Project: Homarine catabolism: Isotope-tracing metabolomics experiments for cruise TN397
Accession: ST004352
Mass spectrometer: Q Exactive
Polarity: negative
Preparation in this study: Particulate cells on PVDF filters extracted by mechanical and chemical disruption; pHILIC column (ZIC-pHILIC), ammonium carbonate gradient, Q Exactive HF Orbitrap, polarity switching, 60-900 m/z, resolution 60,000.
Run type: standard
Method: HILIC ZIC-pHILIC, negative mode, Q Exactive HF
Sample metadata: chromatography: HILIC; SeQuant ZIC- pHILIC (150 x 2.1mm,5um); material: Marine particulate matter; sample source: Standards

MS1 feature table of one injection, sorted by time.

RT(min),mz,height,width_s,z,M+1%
1.57,116.0244,3.5e5,57,-,-
1.57,175.0620,3.5e5,63,-,-
1.57,133.0591,1.9e5,11,-,-
1.57,146.0352,1.7e5,18,-,-
1.57,158.0465,1.7e5,11,-,-
1.57,156.0560,1.6e5,12,-,-
1.57,225.0892,1.6e5,13,-,-
1.57,169.0513,1.3e5,22,-,-
1.57,123.0190,1.1e5,58,-,-
1.57,139.0505,1.1e5,23,-,-
1.57,154.0614,1.0e5,5,-,-
1.57,112.0394,9.8e4,45,-,-
1.57,205.0728,9.1e4,12,-,-
1.57,218.1047,8.1e4,18,-,-
1.57,178.0617,8.0e4,18,-,-
1.57,224.0941,7.8e4,27,-,-
1.57,170.0466,7.3e4,46,-,-
1.57,126.0300,7.1e4,15,-,-
1.57,151.0505,7.0e4,13,-,-
1.57,93.0193,7.0e4,22,-,-
1.57,110.0713,6.4e4,20,-,-
1.57,157.0117,5.6e4,9,-,-
1.57,176.0936,5.5e4,15,-,-
1.58,189.0778,3.0e5,12,-,-
1.58,160.0509,2.3e5,11,-,-
1.58,184.0624,2.1e5,8,-,-
1.58,94.0287,1.8e5,62,-,-
1.58,216.0890,1.8e5,9,-,-
1.58,79.0290,1.5e5,15,-,-
1.58,147.0304,1.2e5,10,-,-
1.58,230.1048,1.0e5,36,-,-
1.58,108.0445,8.4e4,54,-,-
1.58,257.1158,7.9e4,7,-,-
1.58,108.0323,7.6e4,12,-,-
1.58,132.0388,6.3e4,7,-,-
1.58,149.0088,6.2e4,7,-,-
1.58,229.0845,5.8e4,22,-,-
1.58,215.0936,5.7e4,5,-,-
1.58,135.0384,5.1e4,11,-,-
1.58,185.0463,4.6e4,17,-,-
1.60,61.1153,2.8e5,15,-,-
1.60,98.0349,1.9e5,7,-,-
1.60,146.0545,1.3e5,48,-,-
1.60,176.0824,1.1e5,9,-,-
1.60,93.0276,1.0e5,34,-,-
1.60,197.0828,6.6e4,5,-,-
1.60,119.0479,6.5e4,21,-,-
1.60,99.0553,5.7e4,12,-,-
1.60,227.0380,4.6e4,5,-,-
1.60,106.0199,4.2e4,12,-,-
1.61,170.9963,6.5e4,17,-,-
1.61,166.0399,6.3e4,7,-,-
1.61,123.9915,6.1e4,15,-,-
1.61,115.0139,4.9e4,7,-,-
1.61,100.9983,4.7e4,7,-,-
1.63,151.0698,7.7e4,25,-,-
1.66,153.0186,2.7e5,10,-,-
1.66,114.9352,1.1e5,12,-,-
1.67,223.0736,5.4e4,5,-,-
1.67,148.0702,4.5e4,12,-,-
1.69,91.0178,4.3e5,10,-,-
1.69,213.0734,8.7e4,4,-,-
1.70,243.1000,9.1e4,63,-,-
1.70,238.1276,6.3e4,11,-,-
1.70,116.9334,5.2e4,4,-,-
1.72,239.1129,5.5e4,24,-,-
1.73,119.0605,2.6e5,20,-,-
1.73,211.0736,1.1e5,33,-,-
1.73,154.0614,6.2e4,20,-,-
1.73,103.0291,5.6e4,12,-,-
1.75,61.1153,2.9e5,36,-,-
1.75,147.0839,1.9e5,8,-,-
1.75,188.0936,1.5e5,43,-,-
1.75,115.0292,1.3e5,17,-,-
1.75,110.0237,9.7e4,77,-,-
1.75,221.1545,9.4e4,14,-,-
1.75,227.1049,9.4e4,63,-,-
1.75,180.0773,7.9e4,11,-,-
1.75,197.0828,7.6e4,24,-,-
1.75,158.0545,6.8e4,21,-,-
1.75,152.0823,4.2e4,5,-,-
1.76,76.0029,1.7e5,51,-,-
1.76,125.0711,1.0e5,43,-,-
1.76,337.9062,7.9e4,20,-,-
1.76,116.0343,7.3e4,28,-,-
1.78,115.0503,9.9e4,6,-,-
1.78,170.9963,6.9e4,5,-,-
1.78,61.0095,6.1e4,5,-,-
1.78,99.0440,5.8e4,7,-,-
1.78,96.0193,4.4e4,7,-,-
1.79,137.0541,7.3e4,33,-,-
1.79,99.0553,6.6e4,5,-,-
1.79,473.2832,5.8e4,8,-,-
1.79,148.0873,5.4e4,7,-,-
1.79,141.0661,4.9e4,19,-,-
1.81,135.0667,3.3e5,62,-,-
1.81,148.0621,2.0e5,48,-,-
1.81,152.0458,1.4e5,38,-,-
1.81,201.0778,1.2e5,50,-,-
1.81,179.0570,9.6e4,24,-,-
1.81,201.0890,9.2e4,22,-,-
1.81,229.0844,6.7e4,31,-,-
1.81,266.1163,6.7e4,6,-,-
1.81,179.0933,6.6e4,15,-,-
1.81,207.0884,5.2e4,6,-,-
1.84,61.0019,3.7e5,4,-,-
1.84,95.0603,1.4e5,17,-,-
1.84,235.1214,9.6e4,25,-,-
1.84,170.0717,7.0e4,8,-,-
1.84,172.0704,6.7e4,17,-,-
1.85,199.0622,4.5e4,20,-,-
1.85,123.9936,4.5e4,5,-,-
1.87,134.8938,8.2e4,25,-,-
1.89,187.0983,6.6e4,31,-,-
1.89,182.0467,6.0e4,19,-,-
1.89,255.1004,5.1e4,6,-,-
1.90,200.9627,4.9e5,5,-,-
1.90,162.0778,2.6e5,36,-,-
1.90,61.0169,1.3e5,25,-,-
1.92,138.0664,5.1e5,34,-,-
1.92,65.9974,5.1e5,44,-,-
1.92,162.0666,4.8e5,26,-,-
1.92,69.0083,4.5e5,29,-,-
1.92,108.0557,4.5e5,61,-,-
1.92,108.0193,4.2e5,55,-,-
1.92,99.0189,4.0e5,27,-,-
1.92,134.0715,3.9e5,34,-,-
1.92,149.0461,3.9e5,14,-,-
1.92,135.0555,3.1e5,31,-,-
1.92,160.0621,2.6e5,8,-,-
1.92,190.0730,2.5e5,39,-,-
1.92,104.0243,2.4e5,5,-,-
1.92,123.0667,2.4e5,18,-,-
1.92,117.0199,2.2e5,8,-,-
1.92,94.0400,1.9e5,7,-,-
1.92,191.0934,1.7e5,19,-,-
1.92,135.0303,1.7e5,7,-,-
1.92,155.0356,1.6e5,12,-,-
1.92,174.0667,1.5e5,15,-,-
1.92,202.9596,1.5e5,4,-,-
1.92,127.0503,1.5e5,18,-,-
1.92,109.0509,1.4e5,17,-,-
1.92,80.0242,1.4e5,16,-,-
1.92,85.0396,1.3e5,7,-,-
1.92,134.0589,1.3e5,28,-,-
1.92,146.0464,1.2e5,44,-,-
1.92,159.0305,1.2e5,9,-,-
1.92,96.0444,1.1e5,14,-,-
1.92,68.0243,9.8e4,37,-,-
1.92,164.0570,9.5e4,10,-,-
1.92,150.0301,9.4e4,20,-,-
1.92,189.0890,9.3e4,37,-,-
1.92,193.0727,8.9e4,54,-,-
1.92,191.0570,8.1e4,34,-,-
1.92,124.0588,7.9e4,20,-,-
1.92,152.0821,7.3e4,8,-,-
1.92,176.0936,7.2e4,24,-,-
1.92,135.0190,7.1e4,10,-,-
1.92,96.0193,6.8e4,23,-,-
1.92,178.0729,6.8e4,24,-,-
1.92,123.0302,6.3e4,8,-,-
1.92,143.0817,5.3e4,7,-,-
1.92,215.1047,4.8e4,13,-,-
1.93,128.0344,6.3e4,41,-,-
1.93,126.0663,5.1e4,15,-,-
1.95,517.2855,9.1e4,15,-,-
1.96,107.0370,2.0e5,50,-,-
1.96,200.0938,1.6e5,33,-,-
1.96,93.0197,9.2e4,27,-,-
1.96,227.0308,7.0e4,10,-,-
1.96,147.0556,5.7e4,7,-,-
1.96,97.0033,5.3e4,10,-,-
1.96,217.0841,4.6e4,6,-,-
1.98,116.9335,8.0e4,21,-,-
1.98,110.0713,7.3e4,23,-,-
1.98,90.9702,6.9e4,8,-,-
2.01,199.1701,5.6e4,15,-,-
2.02,61.0360,1.2e5,45,-,-
2.05,171.1384,7.5e4,15,-,-
2.05,129.0548,5.6e4,14,-,-
2.07,178.0617,9.9e4,36,-,-
2.07,114.0551,7.5e4,18,-,-
2.08,154.0866,7.6e4,75,-,-
2.08,160.0873,5.2e4,8,-,-
2.08,113.0598,4.4e4,14,-,-
2.10,180.0773,7.7e4,5,-,-
2.10,108.0323,6.4e4,19,-,-
2.10,151.0698,5.8e4,9,-,-
2.10,336.3280,5.7e4,37,-,-
2.11,185.0828,1.8e5,35,-,-
2.11,171.0116,1.3e5,5,-,-
2.11,143.0354,1.1e5,13,-,-
2.11,237.0893,9.0e4,21,-,-
2.11,200.0575,7.8e4,52,-,-
2.11,119.0435,6.3e4,17,-,-
2.11,129.0448,4.7e4,5,-,-
2.11,123.9972,4.5e4,27,-,-
2.13,185.0463,4.1e4,10,-,-
2.14,61.0362,1.1e5,16,-,-
2.14,239.1400,8.1e4,27,-,-
2.14,99.0553,6.2e4,23,-,-
2.16,124.0587,7.3e4,10,-,-
2.16,82.9598,7.2e4,100,-,-
2.16,132.0194,6.3e4,15,-,-
2.17,196.0281,4.7e5,5,-,-
2.17,140.0457,1.5e5,9,-,-
2.17,137.0711,1.0e5,32,-,-
2.17,147.0556,6.3e4,15,-,-
2.17,123.0302,5.0e4,6,-,-
2.17,172.0510,4.6e4,10,-,-
2.19,96.0556,4.8e5,62,-,-
2.19,84.0192,2.4e5,46,-,-
2.19,213.0892,2.0e5,16,-,-
2.19,151.0618,1.3e5,11,-,-
2.19,122.0714,1.2e5,22,-,-
2.19,139.0616,8.2e4,14,-,-
2.19,152.0822,8.1e4,12,-,-
2.19,199.0621,7.4e4,12,-,-
2.20,95.0240,5.5e5,15,-,-
2.20,177.0776,4.2e5,62,-,-
2.20,67.0289,4.1e5,54,-,-
2.20,161.0826,3.1e5,50,-,-
2.20,149.0460,2.9e5,21,-,-
2.20,134.0715,2.8e5,15,-,-
2.20,108.0386,1.9e5,17,-,-
2.20,174.0780,1.6e5,12,-,-
2.20,93.0447,1.4e5,5,-,-
2.20,210.0784,1.3e5,10,-,-
2.20,84.0444,1.3e5,39,-,-
2.20,66.0166,9.0e4,20,-,-
2.20,134.0459,8.6e4,15,-,-
2.20,170.0466,7.7e4,31,-,-
2.20,149.0541,6.6e4,17,-,-
2.20,134.0545,6.4e4,8,-,-
2.20,205.0727,6.1e4,12,-,-
2.20,158.0351,6.1e4,15,-,-
2.20,137.0541,6.0e4,22,-,-
2.20,126.0663,5.6e4,15,-,-
2.20,131.0605,5.2e4,4,-,-
2.20,174.0417,5.0e4,6,-,-
2.20,132.0297,4.7e4,6,-,-
2.22,146.0715,4.0e5,63,-,-
2.22,172.0623,3.7e5,8,-,-
2.22,198.0782,2.8e5,36,-,-
2.22,92.0324,2.0e5,9,-,-
2.22,165.0776,2.0e5,16,-,-
2.22,173.0462,1.8e5,11,-,-
2.22,164.0823,1.6e5,9,-,-
2.22,135.0442,1.5e5,5,-,-
2.22,183.0671,1.3e5,9,-,-
2.22,228.0889,1.3e5,31,-,-
2.22,166.0617,1.2e5,16,-,-
2.22,119.0353,1.1e5,9,-,-
2.22,149.0825,1.0e5,14,-,-
2.22,93.0003,9.8e4,10,-,-
2.22,114.9347,9.2e4,7,-,-
2.22,170.9963,8.3e4,48,-,-
2.22,255.0999,8.1e4,5,-,-
2.22,192.0888,8.0e4,6,-,-
2.22,107.0604,7.5e4,14,-,-
2.22,241.0845,6.7e4,6,-,-
2.22,214.1093,6.3e4,4,-,-
2.22,119.0479,5.6e4,12,-,-
2.22,175.0984,5.3e4,10,-,-
2.22,217.0841,5.0e4,7,-,-
2.22,207.0886,4.9e4,8,-,-
2.22,185.0575,4.7e4,4,-,-
2.22,106.0201,4.4e4,5,-,-
2.22,97.0509,4.3e4,8,-,-
2.23,121.0398,3.4e5,51,-,-
2.23,173.0827,3.3e5,9,-,-
2.23,89.0134,2.9e5,10,-,-
2.23,161.0462,2.4e5,38,-,-
2.23,84.0273,1.7e5,15,-,-
2.23,119.0241,1.6e5,38,-,-
2.23,187.0734,1.2e5,15,-,-
2.23,117.0448,1.2e5,15,-,-
2.23,176.0572,1.1e5,7,-,-
2.23,115.0503,9.9e4,15,-,-
2.23,150.0301,9.4e4,16,-,-
2.23,172.0704,7.3e4,6,-,-
2.23,182.0467,6.9e4,5,-,-
2.23,116.0343,6.8e4,14,-,-
2.23,224.0941,5.8e4,17,-,-
2.23,187.0982,5.4e4,5,-,-
2.23,215.0937,5.3e4,13,-,-
2.23,187.0814,4.9e4,14,-,-
2.25,73.0158,3.0e5,10,-,-
2.25,133.0399,1.8e5,10,-,-
2.25,61.0170,1.6e5,6,-,-
2.25,196.0625,1.1e5,53,-,-
2.25,179.0934,5.6e4,9,-,-
2.26,221.1547,5.1e4,15,-,-
2.28,101.0597,5.5e5,6,-,-
2.28,202.0729,2.4e5,17,-,-
2.28,61.0020,1.9e5,7,-,-
2.29,152.9966,1.9e5,4,-,-
2.31,61.0271,1.2e5,52,-,-
2.32,122.0349,2.5e5,5,-,-
2.32,169.0976,2.0e5,38,-,-
2.32,90.9702,1.5e5,15,-,-
2.32,88.9869,6.3e4,6,-,-
2.34,168.0495,1.2e5,59,-,-
2.35,61.1153,2.7e5,7,-,-
2.35,74.9927,1.3e5,27,-,-
2.35,146.9651,1.1e5,23,-,-
2.35,61.0049,8.2e4,20,-,-
2.40,214.0807,1.1e5,8,-,-
2.40,471.9436,5.3e4,6,-,-
2.40,115.0058,5.2e4,10,-,-
2.40,109.0284,5.0e4,14,-,-
2.40,239.1129,4.2e4,22,-,-
2.42,112.9845,2.4e5,84,-,-
2.42,79.9562,5.6e4,8,-,-
2.43,213.0739,1.4e5,9,-,-
2.43,117.0182,1.3e5,15,-,-
2.45,116.9275,5.4e5,44,-,-
2.45,80.0106,5.5e4,16,-,-
2.45,146.0239,4.7e4,12,-,-
2.46,95.9750,6.4e4,29,-,-
2.46,336.3280,5.2e4,10,-,-
2.48,88.9869,4.7e4,5,-,-
2.48,113.0234,4.7e4,16,-,-
2.51,144.9746,4.2e4,7,-,-
2.52,156.0296,9.1e4,17,-,-
2.52,115.0028,4.6e4,27,-,-
2.54,228.0696,4.2e4,15,-,-
2.55,112.9982,1.7e5,54,-,-
2.55,214.0805,1.1e5,21,-,-
2.55,117.9277,8.4e4,9,-,-
2.55,179.9968,5.1e4,11,-,-
2.57,61.0016,4.0e5,3,-,-
2.57,100.0757,5.2e4,12,-,-
2.59,137.0540,4.6e4,12,-,-
2.59,91.0389,4.2e4,11,-,-
2.60,82.0287,5.0e5,15,-,-
2.62,61.0043,6.8e4,32,-,-
2.63,96.0444,5.3e4,9,-,-
2.63,125.0711,4.9e4,16,-,-
2.65,122.0349,5.3e5,8,-,-
2.65,84.0192,2.2e5,5,-,-
2.65,94.0035,1.5e5,6,-,-
2.65,140.0457,1.1e5,6,-,-
2.65,125.0068,1.1e5,5,-,-
2.65,119.0353,1.0e5,29,-,-
2.65,137.0460,9.7e4,14,-,-
2.65,79.0290,8.4e4,14,-,-
2.65,112.0506,7.8e4,11,-,-
2.65,187.0734,7.3e4,6,-,-
2.65,211.0735,6.7e4,12,-,-
2.65,151.0506,5.7e4,8,-,-
2.65,134.0589,5.2e4,11,-,-
2.65,159.0305,4.9e4,6,-,-
2.65,239.1130,4.9e4,21,-,-
2.65,178.0727,4.5e4,7,-,-
2.65,221.1548,4.2e4,6,-,-
2.66,173.0461,1.2e5,5,-,-
2.66,213.0889,9.9e4,12,-,-
2.66,157.0115,6.1e4,17,-,-
2.66,131.0435,5.2e4,8,-,-
2.66,200.0575,4.2e4,6,-,-
2.68,76.9869,4.3e5,8,-,-
2.68,199.0735,7.4e4,15,-,-
2.68,68.0243,5.5e4,14,-,-
2.68,150.0301,4.8e4,15,-,-
2.68,147.0556,4.5e4,8,-,-
2.68,80.0243,4.4e4,6,-,-
2.68,99.0553,4.1e4,6,-,-
2.71,114.9350,1.1e5,5,-,-
2.72,151.0393,4.3e4,32,-,-
2.74,96.9590,2.8e5,5,-,-
2.74,61.0270,1.1e5,17,-,-
2.74,149.0826,6.4e4,12,-,-
2.75,121.0397,3.3e5,34,-,-
2.75,117.0911,7.8e4,47,-,-
2.75,61.0037,7.3e4,5,-,-
2.75,146.0544,7.3e4,5,-,-
2.77,80.0106,5.0e4,5,-,-
2.80,61.0271,1.3e5,33,-,-
2.80,201.0779,6.9e4,9,-,-
2.81,61.0360,1.2e5,28,-,-
2.81,337.9065,9.4e4,25,-,-
2.81,334.1005,7.5e4,31,-,-
2.81,151.0392,5.6e4,18,-,-
2.81,227.2019,5.1e4,5,-,-
2.81,165.0405,4.7e4,9,-,-
2.83,124.0145,3.0e5,11,-,-
2.83,214.0811,1.3e5,15,-,-
2.83,112.0506,5.0e4,8,-,-
2.83,135.0079,4.8e4,16,-,-
2.84,116.9335,6.7e4,49,-,-
2.86,169.0136,2.0e5,12,-,-
2.86,85.0032,4.1e4,8,-,-
2.88,125.0154,9.2e4,13,-,-
2.89,124.0106,1.1e5,19,-,-
2.92,69.0082,4.1e5,5,-,-
2.92,117.0199,8.2e4,16,-,-
2.92,68.0243,7.2e4,14,-,-
2.92,143.0354,6.2e4,21,-,-
2.92,80.0242,6.2e4,5,-,-
